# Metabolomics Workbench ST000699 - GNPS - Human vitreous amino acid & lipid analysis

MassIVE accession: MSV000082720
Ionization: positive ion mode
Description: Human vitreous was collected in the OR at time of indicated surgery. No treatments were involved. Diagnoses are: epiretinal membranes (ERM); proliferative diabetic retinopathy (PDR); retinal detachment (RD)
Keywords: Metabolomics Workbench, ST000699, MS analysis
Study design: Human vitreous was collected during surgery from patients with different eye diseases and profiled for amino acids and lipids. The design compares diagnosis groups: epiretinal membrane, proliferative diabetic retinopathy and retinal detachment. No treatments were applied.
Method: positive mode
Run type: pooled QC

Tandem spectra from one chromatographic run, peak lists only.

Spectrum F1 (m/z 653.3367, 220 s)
{181.026, 6}
{369.182, 96}
{447.167, 27}
{597.268, 6}
{621.305, 6}
{636.324, 5}
{653.335, 100}

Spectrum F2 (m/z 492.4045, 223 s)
{102.128, 100}
{251.046, 7}
{307.109, 8}
{363.171, 18}
{419.239, 17}
{475.298, 19}
{492.403, 35}

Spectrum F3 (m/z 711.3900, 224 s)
{59.062, 17}
{128.950, 1}
{219.175, 3}
{369.194, 1}
{381.315, 2}
{413.258, 6}
{414.262, 7}
{495.197, 1}
{653.325, 5}
{653.351, 2}
{709.118, 3}
{711.388, 100}

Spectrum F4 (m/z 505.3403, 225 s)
{59.063, 57}
{187.149, 7}
{188.159, 10}
{227.226, 3}
{253.968, 6}
{274.978, 3}
{344.263, 10}
{400.949, 7}
{443.220, 7}
{470.351, 4}
{470.385, 11}
{505.341, 100}

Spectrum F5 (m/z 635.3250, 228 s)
{128.959, 1}
{159.089, 1}
{163.109, 2}
{223.055, 3}
{244.108, 2}
{271.202, 3}
{279.114, 2}
{467.135, 10}
{523.204, 26}
{555.486, 2}
{575.124, 3}
{579.248, 8}
{579.268, 16}
{635.323, 100}

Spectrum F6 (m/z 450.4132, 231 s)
{59.063, 100}
{60.066, 9}
{347.314, 24}
{433.385, 8}
{450.411, 9}

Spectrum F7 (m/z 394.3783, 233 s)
{59.063, 100}
{149.023, 55}
{150.027, 58}
{151.028, 53}
{152.031, 25}
{169.039, 16}
{170.044, 8}
{195.123, 37}
{271.940, 5}
{281.165, 6}
{353.257, 5}
{358.304, 5}
{359.325, 5}
{377.276, 12}
{377.323, 43}
{394.378, 41}

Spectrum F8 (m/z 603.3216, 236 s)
{95.085, 3}
{113.096, 57}
{324.154, 4}
{374.909, 4}
{397.208, 4}
{435.166, 17}
{438.958, 5}
{454.979, 5}
{491.232, 20}
{521.374, 7}
{543.383, 10}
{603.323, 100}

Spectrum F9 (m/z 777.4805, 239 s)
{163.113, 11}
{179.105, 16}
{217.155, 8}
{219.175, 80}
{285.144, 5}
{346.170, 8}
{413.278, 13}
{468.205, 10}
{470.232, 6}
{524.272, 30}
{524.310, 10}
{564.392, 5}
{592.264, 4}
{592.287, 13}
{630.301, 19}
{648.325, 52}
{704.389, 22}
{742.453, 22}
{760.401, 4}
{777.478, 100}

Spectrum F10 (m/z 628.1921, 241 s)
{207.033, 4}
{223.063, 26}
{266.998, 17}
{281.051, 17}
{297.083, 7}
{341.016, 15}
{355.070, 92}
{371.100, 100}
{429.087, 16}
{445.120, 28}
{593.160, 7}
{611.166, 5}
{628.193, 61}

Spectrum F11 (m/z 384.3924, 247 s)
{59.063, 100}
{88.113, 20}
{109.024, 6}
{135.121, 9}
{161.124, 8}
{175.137, 8}
{191.177, 4}
{193.088, 6}
{198.959, 4}
{248.241, 10}
{323.998, 8}
{326.339, 27}
{326.346, 6}
{326.370, 8}
{331.259, 6}
{331.338, 8}
{349.031, 12}
{367.257, 25}
{367.276, 20}
{367.295, 9}
{367.324, 9}
{367.354, 37}
{384.398, 79}

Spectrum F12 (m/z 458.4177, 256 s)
{88.113, 100}
{102.127, 5}
{173.037, 9}
{286.165, 8}
{295.943, 5}
{297.204, 10}
{324.236, 6}
{346.940, 5}
{357.276, 20}
{397.290, 7}
{398.293, 63}
{399.239, 7}
{403.330, 7}
{416.301, 7}
{417.276, 14}
{441.267, 13}
{441.326, 20}
{441.373, 5}
{458.424, 33}

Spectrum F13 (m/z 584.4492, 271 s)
{133.062, 6}
{177.091, 75}
{247.008, 5}
{360.319, 3}
{371.208, 17}
{584.446, 100}

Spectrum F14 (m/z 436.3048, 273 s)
{149.025, 5}
{374.269, 3}
{374.291, 3}
{376.288, 54}
{392.295, 3}
{394.304, 23}
{419.319, 4}
{436.308, 100}

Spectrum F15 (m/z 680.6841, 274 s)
{59.065, 13}
{343.348, 100}
{607.397, 7}
{618.265, 5}
{621.299, 10}
{621.326, 7}

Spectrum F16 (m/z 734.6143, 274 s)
{285.165, 9}
{396.395, 11}
{396.411, 4}
{397.290, 100}
{397.395, 17}
{415.302, 22}
{675.330, 14}
{676.311, 6}
{734.624, 68}

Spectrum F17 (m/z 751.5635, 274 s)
{413.264, 100}
{414.269, 100}

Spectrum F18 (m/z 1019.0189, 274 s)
{343.350, 5}
{344.349, 100}
{681.679, 98}
{1019.009, 6}

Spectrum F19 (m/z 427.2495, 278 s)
{164.985, 10}
{178.962, 2}
{179.002, 26}
{180.979, 12}
{180.999, 3}
{194.998, 9}
{210.990, 3}
{247.062, 7}
{262.981, 2}
{263.063, 3}
{265.076, 3}
{320.922, 3}
{323.037, 2}
{357.049, 4}
{427.250, 100}

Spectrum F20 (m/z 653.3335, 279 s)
{159.019, 2}
{211.049, 4}
{245.093, 4}
{323.199, 4}
{353.182, 5}
{401.222, 4}
{413.265, 3}
{447.174, 29}
{488.871, 4}
{495.295, 1}
{597.103, 2}
{653.342, 100}

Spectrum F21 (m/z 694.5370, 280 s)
{579.532, 100}
{694.532, 13}

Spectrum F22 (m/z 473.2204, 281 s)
{147.021, 11}
{165.031, 4}
{229.002, 4}
{305.034, 5}
{361.097, 11}
{417.159, 100}
{473.222, 41}

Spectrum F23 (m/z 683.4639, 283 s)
{454.124, 4}
{510.190, 13}
{511.191, 17}
{566.250, 6}
{567.252, 14}
{621.313, 5}
{622.311, 22}
{623.317, 100}
{624.317, 5}
{683.461, 20}

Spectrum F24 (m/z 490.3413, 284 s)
{127.111, 8}
{249.067, 5}
{305.130, 22}
{327.252, 8}
{327.266, 12}
{328.254, 43}
{329.254, 27}
{357.293, 4}
{361.194, 46}
{417.256, 42}
{455.348, 5}
{473.315, 100}

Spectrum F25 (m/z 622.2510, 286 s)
{215.142, 5}
{223.052, 21}
{224.055, 9}
{271.205, 9}
{272.209, 11}
{279.114, 16}
{280.117, 13}
{335.176, 13}
{336.180, 16}
{397.061, 5}
{398.063, 4}
{433.154, 5}
{434.156, 7}
{453.121, 19}
{454.126, 29}
{509.184, 41}
{510.188, 100}
{565.245, 15}
{566.250, 71}

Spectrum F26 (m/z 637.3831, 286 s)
{279.114, 5}
{335.176, 8}
{453.124, 4}
{509.186, 22}
{565.244, 19}
{565.267, 6}
{581.243, 11}
{619.304, 5}
{621.307, 100}

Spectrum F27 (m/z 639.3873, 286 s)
{223.051, 6}
{271.206, 5}
{272.209, 7}
{279.115, 8}
{280.118, 7}
{335.177, 9}
{336.181, 11}
{453.122, 9}
{454.126, 12}
{509.184, 20}
{510.187, 29}
{565.246, 11}
{566.249, 36}
{621.309, 8}
{622.310, 100}
{623.945, 6}

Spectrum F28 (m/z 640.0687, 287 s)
{223.051, 7}
{279.114, 5}
{280.118, 4}
{335.175, 4}
{336.179, 5}
{453.122, 6}
{454.124, 11}
{509.184, 12}
{510.187, 34}
{511.187, 12}
{566.249, 25}
{567.251, 9}
{622.310, 100}
{623.315, 53}

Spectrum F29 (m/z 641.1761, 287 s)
{455.128, 5}
{510.187, 7}
{511.190, 19}
{512.193, 17}
{567.253, 12}
{568.255, 12}
{623.314, 49}
{624.318, 100}

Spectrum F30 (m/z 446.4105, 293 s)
{57.072, 6}
{59.064, 26}
{88.112, 11}
{109.105, 8}
{123.115, 4}
{127.111, 13}
{127.122, 4}
{133.062, 6}
{195.948, 5}
{201.146, 15}
{229.182, 17}
{257.173, 14}
{271.179, 6}
{271.192, 13}
{285.169, 37}
{285.202, 12}
{316.009, 5}
{327.254, 39}
{341.234, 22}
{341.995, 19}
{342.045, 5}
{405.312, 32}
{411.343, 100}
{429.239, 13}
{429.274, 13}
{429.344, 17}
{429.364, 20}
{446.408, 58}

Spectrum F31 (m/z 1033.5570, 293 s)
{413.265, 39}
{643.291, 69}
{1033.562, 100}

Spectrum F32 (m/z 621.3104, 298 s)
{117.011, 1}
{223.052, 1}
{279.114, 1}
{321.030, 1}
{335.177, 1}
{363.172, 1}
{377.091, 2}
{433.153, 1}
{453.121, 2}
{479.174, 1}
{509.184, 11}
{535.237, 3}
{565.246, 19}
{591.298, 2}
{621.309, 100}

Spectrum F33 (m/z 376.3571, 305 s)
{85.103, 1}
{88.114, 1}
{95.081, 4}
{97.077, 1}
{98.969, 1}
{98.984, 1}
{123.113, 1}
{127.114, 1}
{195.919, 2}
{201.145, 3}
{201.153, 2}
{215.122, 3}
{256.964, 22}
{256.991, 1}
{259.162, 3}
{267.267, 3}
{274.948, 1}
{274.974, 2}
{285.285, 3}
{316.001, 7}
{334.023, 1}
{341.231, 9}
{341.260, 3}
{341.305, 13}
{359.320, 10}
{376.355, 100}

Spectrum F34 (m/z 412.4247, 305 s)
{59.063, 100}
{88.114, 15}
{102.129, 6}
{109.098, 4}
{325.281, 17}
{353.267, 7}
{354.377, 27}
{377.176, 5}
{395.391, 34}
{412.425, 98}

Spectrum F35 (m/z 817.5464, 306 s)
{163.111, 6}
{179.107, 16}
{219.174, 29}
{308.124, 3}
{346.179, 2}
{364.185, 6}
{470.228, 14}
{526.290, 11}
{576.275, 4}
{582.349, 9}
{632.333, 13}
{688.394, 43}
{744.457, 20}
{800.519, 23}
{817.545, 100}

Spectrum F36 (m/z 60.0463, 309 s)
{60.048, 100}
{60.068, 13}
{60.090, 2}

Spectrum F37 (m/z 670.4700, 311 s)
{119.086, 26}
{133.116, 4}
{239.234, 13}
{239.246, 19}
{355.286, 8}
{385.294, 43}
{385.318, 11}
{501.354, 35}
{501.373, 21}
{519.361, 62}
{519.399, 9}
{653.382, 19}
{653.439, 100}
{653.472, 13}
{653.484, 33}
{670.471, 100}

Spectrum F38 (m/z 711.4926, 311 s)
{59.060, 6}
{59.065, 7}
{88.116, 4}
{614.474, 14}
{667.184, 14}
{711.486, 100}

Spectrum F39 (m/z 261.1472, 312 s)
{98.977, 100}
{99.979, 33}
{116.987, 7}
{140.006, 33}
{140.993, 5}
{142.040, 10}
{158.998, 31}
{159.032, 12}
{160.004, 17}
{160.032, 28}
{177.008, 11}
{178.016, 6}
{181.028, 6}
{181.123, 6}
{201.029, 15}

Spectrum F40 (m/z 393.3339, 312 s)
{57.076, 8}
{71.088, 6}
{114.132, 5}
{128.952, 5}
{149.023, 100}
{150.027, 88}
{151.029, 70}
{167.033, 17}
{168.036, 20}
{169.039, 15}
{263.156, 5}
{280.152, 7}
{280.166, 5}
{281.164, 12}
{393.335, 89}

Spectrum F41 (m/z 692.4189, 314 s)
{88.110, 11}
{88.117, 7}
{299.214, 12}
{413.252, 15}
{414.272, 10}
{581.245, 17}
{595.254, 53}
{692.427, 100}

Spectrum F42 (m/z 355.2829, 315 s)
{71.090, 4}
{95.088, 2}
{127.110, 2}
{127.117, 14}
{155.140, 3}
{338.349, 11}
{355.286, 100}

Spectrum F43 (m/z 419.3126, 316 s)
{57.072, 6}
{71.088, 15}
{85.102, 5}
{127.149, 4}
{149.021, 100}
{155.140, 7}
{167.033, 5}
{171.920, 7}
{229.183, 8}
{230.183, 14}
{230.204, 11}
{258.217, 12}
{275.168, 27}
{293.177, 5}
{384.317, 79}
{419.309, 62}

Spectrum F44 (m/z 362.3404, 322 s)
{57.071, 4}
{109.101, 5}
{127.110, 8}
{145.121, 5}
{201.149, 50}
{327.254, 96}
{345.267, 8}
{362.340, 100}

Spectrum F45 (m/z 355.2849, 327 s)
{57.073, 6}
{81.070, 1}
{85.107, 2}
{127.111, 5}
{155.143, 3}
{338.344, 11}
{355.284, 100}

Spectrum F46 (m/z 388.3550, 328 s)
{102.126, 2}
{129.054, 12}
{147.069, 2}
{181.018, 3}
{259.189, 8}
{371.179, 2}
{371.233, 20}
{371.294, 6}
{371.314, 23}
{388.359, 100}

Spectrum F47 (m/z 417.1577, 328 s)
{147.115, 5}
{335.181, 11}
{417.153, 100}

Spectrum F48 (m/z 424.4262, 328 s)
{59.063, 69}
{89.062, 13}
{133.083, 15}
{149.022, 4}
{167.038, 4}
{182.981, 9}
{239.147, 68}
{262.983, 8}
{323.225, 9}
{357.015, 10}
{365.131, 10}
{371.366, 16}
{389.389, 7}
{407.335, 100}

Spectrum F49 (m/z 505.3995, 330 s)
{59.063, 66}
{461.020, 3}
{470.364, 11}
{470.387, 5}
{505.404, 100}

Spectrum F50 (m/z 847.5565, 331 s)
{88.115, 1}
{163.108, 2}
{205.157, 2}
{219.174, 16}
{334.183, 2}
{468.220, 2}
{552.345, 21}
{552.374, 2}
{574.245, 5}
{580.323, 1}
{606.277, 7}
{612.359, 4}
{718.401, 6}
{770.513, 29}
{774.465, 7}
{798.510, 4}
{830.523, 27}
{830.574, 2}
{847.557, 100}

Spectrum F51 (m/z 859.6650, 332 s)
{184.071, 8}
{413.266, 31}
{469.328, 30}
{856.881, 1}
{859.663, 100}
